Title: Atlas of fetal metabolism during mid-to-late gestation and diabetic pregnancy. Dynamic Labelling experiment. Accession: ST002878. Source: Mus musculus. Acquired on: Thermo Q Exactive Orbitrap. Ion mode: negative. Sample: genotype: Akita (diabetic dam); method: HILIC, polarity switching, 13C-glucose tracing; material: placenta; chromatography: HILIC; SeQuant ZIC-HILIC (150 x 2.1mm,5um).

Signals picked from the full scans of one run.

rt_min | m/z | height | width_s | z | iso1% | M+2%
2.92 | 211.0146 | 2.2e4 | 40 | - | - | -
2.92 | 208.0273 | 2.2e4 | 24 | - | - | -
2.92 | 168.9978 | 2.2e4 | 14 | - | - | -
2.92 | 222.0759 | 1.9e4 | 44 | - | - | -
2.92 | 195.0319 | 1.2e4 | 21 | - | - | -
2.92 | 172.0605 | 1.2e4 | 24 | - | - | -
2.92 | 368.0300 | 1.1e4 | 17 | - | - | -
2.92 | 336.9843 | 9.2e3 | 30 | - | - | -
2.98 | 190.0707 | 1.3e5 | 43 | - | - | -
2.98 | 262.0663 | 2.7e4 | 60 | - | - | -
2.98 | 144.0287 | 2.5e4 | 33 | - | - | -
2.98 | 166.0604 | 2.4e4 | 40 | - | - | -
2.98 | 218.0911 | 2.1e4 | 60 | - | - | -
2.98 | 165.0543 | 1.5e4 | 50 | - | - | -
2.98 | 302.0586 | 1.2e4 | 54 | - | - | -
2.98 | 94.0284 | 1.0e4 | 67 | - | - | -
2.98 | 262.1440 | 8.5e3 | 44 | - | - | -
3.04 | 130.0495 | 2.0e5 | 40 | 1 | 6 | -
3.04 | 88.0389 | 1.1e5 | 40 | - | - | -
3.04 | 240.0842 | 1.0e5 | 60 | - | - | -
3.04 | 146.0808 | 7.1e4 | 63 | - | - | -
3.04 | 180.0322 | 4.6e4 | 44 | - | - | -
3.04 | 309.1115 | 3.3e4 | 27 | - | - | -
3.04 | 111.0549 | 2.0e4 | 63 | - | - | -
3.04 | 100.0026 | 1.5e4 | 70 | - | - | -
3.04 | 215.0660 | 1.2e4 | 37 | - | - | -
3.04 | 188.0552 | 1.1e4 | 57 | - | - | -
3.04 | 161.0443 | 1.1e4 | 54 | - | - | -
3.09 | 227.0660 | 1.4e5 | 23 | - | - | -
3.09 | 263.0431 | 8.1e4 | 20 | - | - | -
3.09 | 184.0602 | 2.6e4 | 27 | - | - | -
3.09 | 256.0584 | 2.0e4 | 24 | - | - | -
3.09 | 322.0758 | 1.2e4 | 47 | - | - | -
3.09 | 284.0878 | 1.1e4 | 13 | - | - | -
3.09 | 130.9910 | 8.0e3 | 24 | - | - | -
3.14 | 238.0861 | 7.2e4 | 26 | 1 | 24 | -
3.14 | 189.0027 | 4.2e4 | 23 | - | - | -
3.14 | 187.9985 | 4.2e4 | 26 | - | - | -
3.14 | 265.0403 | 3.1e4 | 20 | - | - | -
3.14 | 255.0876 | 2.7e4 | 26 | - | - | -
3.14 | 99.0073 | 2.5e4 | 23 | - | - | -
3.14 | 174.0547 | 2.1e4 | 13 | - | - | -
3.14 | 243.0798 | 1.9e4 | 47 | - | - | -
3.14 | 96.9834 | 1.4e4 | 67 | - | - | -
3.20 | 203.1024 | 5.5e4 | 60 | - | - | -
3.20 | 194.0962 | 2.4e4 | 26 | - | - | -
3.20 | 231.0431 | 1.7e4 | 37 | - | - | -
3.20 | 159.0286 | 1.3e4 | 16 | - | - | -
3.20 | 118.9502 | 1.1e4 | 16 | - | - | -
3.20 | 302.8979 | 1.0e4 | 40 | - | - | -
3.20 | 278.0788 | 1.0e4 | 13 | - | - | -
3.20 | 174.0759 | 9.6e3 | 57 | - | - | -
3.25 | 135.0436 | 7.7e4 | 29 | - | - | -
3.25 | 163.0386 | 6.5e4 | 29 | - | - | -
3.25 | 149.0454 | 4.9e4 | 26 | - | - | -
3.25 | 126.9035 | 2.6e4 | 73 | - | - | -
3.25 | 124.0501 | 2.1e4 | 73 | - | - | -
3.25 | 203.0313 | 1.9e4 | 16 | - | - | -
3.25 | 262.0857 | 1.8e4 | 43 | - | - | -
3.25 | 417.1779 | 1.4e4 | 16 | - | - | -
3.25 | 286.8893 | 1.3e4 | 23 | - | - | -
3.25 | 168.0803 | 1.3e4 | 54 | - | - | -
3.25 | 124.0059 | 1.2e4 | 30 | - | - | -
3.25 | 291.1989 | 1.1e4 | 67 | - | - | -
3.25 | 161.0634 | 9.7e3 | 20 | - | - | -
3.31 | 196.0272 | 1.9e5 | 26 | - | - | -
3.31 | 350.8686 | 7.5e4 | 103 | - | - | -
3.31 | 178.0165 | 6.4e4 | 26 | - | - | -
3.31 | 279.0669 | 4.2e4 | 16 | - | - | -
3.31 | 162.9555 | 3.1e4 | 16 | - | - | -
3.31 | 312.1710 | 2.5e4 | 154 | - | - | -
3.31 | 216.0867 | 2.5e4 | 40 | - | - | -
3.31 | 302.8633 | 2.0e4 | 19 | - | - | -
3.31 | 294.1779 | 1.8e4 | 70 | - | - | -
3.36 | 222.0288 | 5.5e4 | 32 | - | - | -
3.41 | 201.0562 | 1.1e5 | 29 | - | - | -
3.41 | 270.9744 | 7.0e4 | 29 | - | - | -
3.41 | 118.0292 | 3.7e4 | 16 | - | - | -
3.41 | 213.0632 | 3.4e4 | 26 | - | - | -
3.41 | 185.0554 | 3.1e4 | 36 | - | - | -
3.41 | 248.0530 | 2.6e4 | 16 | - | - | -
3.41 | 246.0562 | 2.4e4 | 49 | - | - | -
3.41 | 257.0768 | 1.8e4 | 29 | - | - | -
3.47 | 160.0600 | 1.7e5 | 49 | - | - | -
3.47 | 276.0843 | 4.2e4 | 26 | - | - | -
3.47 | 262.8709 | 4.0e4 | 42 | - | - | -
3.47 | 327.0836 | 4.0e4 | 46 | - | - | -
3.47 | 326.1864 | 3.6e4 | 42 | - | - | -
3.47 | 327.9837 | 2.6e4 | 36 | - | - | -
3.47 | 200.0599 | 2.5e4 | 26 | - | - | -
3.47 | 122.0233 | 2.1e4 | 148 | - | - | -
3.47 | 199.0713 | 1.8e4 | 55 | - | - | -
3.52 | 193.0607 | 1.8e5 | 26 | - | - | -
3.52 | 244.9047 | 1.8e5 | 103 | - | - | -
3.52 | 71.0124 | 1.7e5 | 26 | - | - | -
3.52 | 89.0314 | 1.6e5 | 20 | - | - | -
3.52 | 310.8765 | 1.1e5 | 99 | - | - | -
3.52 | 73.0279 | 1.0e5 | 19 | - | - | -
3.52 | 192.0644 | 6.4e4 | 20 | - | - | -
3.52 | 201.0366 | 5.8e4 | 20 | - | - | -
3.52 | 138.0180 | 5.3e4 | 17 | - | - | -
3.52 | 223.0381 | 3.7e4 | 23 | - | - | -
3.52 | 167.0525 | 3.2e4 | 46 | - | - | -
3.52 | 156.0110 | 2.7e4 | 26 | - | - | -
3.52 | 185.1105 | 2.6e4 | 151 | - | - | -
3.52 | 206.9101 | 2.5e4 | 98 | - | - | -
3.52 | 386.1805 | 2.0e4 | 39 | - | - | -
3.52 | 72.9916 | 1.9e4 | 29 | - | - | -
3.58 | 326.8503 | 1.2e5 | 75 | - | - | -
3.58 | 89.0296 | 8.9e4 | 26 | - | - | -
3.58 | 129.0154 | 7.8e4 | 20 | - | - | -
3.58 | 90.0288 | 6.9e4 | 26 | - | - | -
3.58 | 178.9326 | 6.4e4 | 97 | - | - | -
3.58 | 114.0227 | 6.1e4 | 26 | - | - | -
3.58 | 192.9967 | 5.9e4 | 26 | - | - | -
3.58 | 199.0364 | 4.9e4 | 42 | - | - | -
3.58 | 288.9849 | 3.6e4 | 23 | - | - | -
3.58 | 339.1059 | 3.3e4 | 30 | - | - | -
3.58 | 133.0298 | 3.0e4 | 23 | - | - | -
3.58 | 281.1129 | 2.7e4 | 26 | - | - | -
3.58 | 178.0530 | 2.2e4 | 159 | - | - | -
3.58 | 393.9550 | 2.2e4 | 112 | - | - | -
3.58 | 278.8447 | 1.6e4 | 39 | - | - | -
3.63 | 366.8424 | 6.2e4 | 59 | - | - | -
3.63 | 230.1133 | 5.2e4 | 33 | - | - | -
3.63 | 328.0440 | 5.0e4 | 39 | - | - | -
3.63 | 293.8977 | 4.5e4 | 90 | - | - | -
3.63 | 253.9051 | 4.2e4 | 106 | - | - | -
3.63 | 309.8716 | 4.1e4 | 55 | - | - | -
3.63 | 221.0110 | 3.7e4 | 23 | - | - | -
3.63 | 350.1077 | 3.3e4 | 53 | - | - | -
3.63 | 253.0853 | 3.2e4 | 178 | - | - | -
3.63 | 187.9330 | 2.8e4 | 94 | - | - | -
3.63 | 145.0127 | 2.5e4 | 33 | - | - | -
3.69 | 134.0457 | 1.3e5 | 33 | - | - | -
3.69 | 73.0281 | 1.1e5 | 16 | - | - | -
3.69 | 177.0325 | 7.7e4 | 16 | - | - | -
3.69 | 432.8138 | 4.6e4 | 69 | - | - | -
3.69 | 219.0761 | 4.2e4 | 26 | - | - | -
3.69 | 143.0447 | 3.7e4 | 13 | - | - | -
3.69 | 251.0775 | 3.2e4 | 36 | - | - | -
3.69 | 375.8427 | 3.2e4 | 59 | - | - | -
3.69 | 202.0709 | 3.2e4 | 20 | - | - | -
3.69 | 166.0599 | 2.6e4 | 16 | - | - | -
3.74 | 360.0702 | 9.5e4 | 23 | - | - | -
3.74 | 226.0821 | 2.7e4 | 36 | - | - | -
3.74 | 169.1220 | 2.1e4 | 118 | - | - | -
3.74 | 236.9089 | 1.2e4 | 23 | - | - | -
3.80 | 119.0335 | 1.8e5 | 23 | - | - | -
3.80 | 308.1242 | 6.4e4 | 23 | - | - | -
3.80 | 337.0854 | 1.2e4 | 26 | - | - | -
3.80 | 632.1703 | 1.1e4 | 16 | - | - | -
3.85 | 204.0627 | 1.1e5 | 36 | - | - | -
3.85 | 164.0566 | 5.3e4 | 26 | - | - | -
3.85 | 415.1819 | 4.8e4 | 36 | - | - | -
3.85 | 173.9829 | 3.7e4 | 16 | - | - | -
3.85 | 264.0271 | 2.8e4 | 19 | - | - | -
3.85 | 72.0077 | 2.7e4 | 13 | - | - | -
3.85 | 189.9569 | 2.1e4 | 13 | - | - | -
3.85 | 209.0895 | 2.1e4 | 33 | - | - | -
3.85 | 248.0530 | 1.9e4 | 13 | - | - | -
3.85 | 123.0438 | 1.0e4 | 33 | - | - | -
3.90 | 159.0761 | 1.4e5 | 16 | - | - | -
3.90 | 322.1132 | 6.8e4 | 33 | - | - | -
3.90 | 185.0918 | 2.5e4 | 23 | - | - | -
3.90 | 141.9222 | 1.0e4 | 19 | - | - | -
3.96 | 156.1016 | 1.5e5 | 29 | 1 | 9 | -
3.96 | 265.0434 | 4.9e4 | 20 | - | - | -
3.96 | 173.0078 | 3.1e4 | 17 | - | - | -
3.96 | 201.1120 | 1.8e4 | 46 | - | - | -
3.96 | 321.0096 | 1.7e4 | 26 | - | - | -
3.96 | 336.9838 | 1.4e4 | 16 | - | - | -
3.96 | 328.8482 | 1.3e4 | 36 | - | - | -
3.96 | 431.8090 | 1.3e4 | 26 | - | - | -
3.96 | 307.1653 | 1.2e4 | 52 | - | - | -
3.96 | 234.1570 | 8.3e3 | 20 | - | - | -
4.01 | 260.8788 | 1.5e5 | 78 | - | - | -
4.01 | 155.0084 | 1.4e5 | 20 | - | - | -
4.01 | 189.0868 | 1.2e5 | 20 | - | - | -
4.01 | 382.8165 | 5.5e4 | 68 | - | - | -
4.01 | 218.1023 | 5.4e4 | 26 | - | - | -
4.01 | 281.0172 | 4.8e4 | 23 | - | - | -
4.01 | 196.0715 | 3.9e4 | 30 | - | - | -
4.01 | 110.0346 | 3.7e4 | 36 | - | - | -
4.01 | 110.0233 | 3.6e4 | 153 | - | - | -
4.01 | 448.7878 | 3.6e4 | 59 | - | - | -
4.01 | 296.0990 | 3.4e4 | 29 | - | - | -
4.01 | 464.7616 | 3.3e4 | 52 | - | - | -
4.01 | 200.0553 | 2.9e4 | 23 | - | - | -
4.01 | 176.0551 | 2.6e4 | 26 | - | - | -
4.01 | 220.0918 | 2.5e4 | 26 | - | - | -
4.01 | 184.9665 | 1.7e4 | 52 | - | - | -
4.01 | 504.7542 | 1.6e4 | 36 | - | - | -
4.01 | 135.0653 | 1.2e4 | 26 | - | - | -
4.01 | 570.7256 | 1.1e4 | 20 | - | - | -
4.07 | 198.1123 | 1.1e5 | 26 | - | - | -
4.07 | 245.0768 | 1.0e5 | 23 | - | - | -
4.07 | 195.0433 | 7.1e4 | 16 | - | - | -
4.07 | 150.0158 | 4.5e4 | 36 | - | - | -
4.07 | 139.0498 | 3.6e4 | 29 | - | - | -
